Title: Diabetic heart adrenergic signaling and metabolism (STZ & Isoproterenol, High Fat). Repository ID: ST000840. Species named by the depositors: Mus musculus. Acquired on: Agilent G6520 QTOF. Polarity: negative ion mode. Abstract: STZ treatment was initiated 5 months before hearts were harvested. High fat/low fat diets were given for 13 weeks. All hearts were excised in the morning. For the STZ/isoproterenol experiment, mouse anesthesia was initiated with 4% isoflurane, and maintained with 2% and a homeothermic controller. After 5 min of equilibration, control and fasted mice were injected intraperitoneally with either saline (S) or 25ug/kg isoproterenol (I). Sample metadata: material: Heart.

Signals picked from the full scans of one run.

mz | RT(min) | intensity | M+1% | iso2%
312.908 | 21.73 | 1.7e3 | - | -
841.966 | 21.73 | 1.7e3 | - | -
245.008 | 21.79 | 4.0e3 | - | -
303.013 | 21.79 | 3.2e3 | - | -
528.926 | 21.83 | 1.7e3 | - | -
214.996 | 21.87 | 2.3e3 | - | -
173.007 | 21.89 | 7.2e3 | - | -
154.995 | 21.89 | 2.6e3 | - | -
197.040 | 21.91 | 1.5e4 | - | -
293.998 | 21.91 | 1.1e4 | - | -
147.030 | 21.91 | 3.9e3 | - | -
301.015 | 21.91 | 2.9e3 | - | -
85.031 | 21.91 | 2.9e3 | - | -
191.021 | 21.92 | 2.7e5 | 7 | 2
129.020 | 21.92 | 9.5e3 | 8 | -
450.949 | 21.92 | 8.4e3 | - | -
411.078 | 21.92 | 6.4e3 | 22 | -
425.094 | 21.92 | 3.0e3 | - | -
213.002 | 21.92 | 2.7e3 | 11 | -
111.010 | 21.94 | 5.2e4 | 6 | 1
154.999 | 21.94 | 2.4e3 | - | -
449.952 | 21.94 | 2.1e3 | - | -
67.020 | 21.94 | 2.0e3 | - | -
116.026 | 21.96 | 4.2e3 | - | -
378.992 | 21.96 | 3.9e3 | - | -
87.010 | 21.96 | 3.2e3 | - | -
410.083 | 21.96 | 1.8e3 | - | -
452.948 | 21.96 | 1.6e3 | - | -
372.972 | 21.99 | 6.0e4 | 20 | 12
294.994 | 21.99 | 4.4e4 | 13 | -
371.975 | 22.02 | 1.4e4 | - | -
451.950 | 22.02 | 2.2e3 | - | -
134.047 | 22.07 | 1.9e3 | - | -
742.069 | 22.09 | 2.0e5 | 25 | 7
663.984 | 22.09 | 5.1e3 | 24 | 6
780.020 | 22.09 | 4.9e3 | 28 | 15
620.021 | 22.11 | 1.4e5 | 19 | 5
764.050 | 22.11 | 3.9e4 | 27 | 7
642.003 | 22.11 | 8.5e3 | 21 | 8
309.507 | 22.11 | 7.2e3 | 27 | -
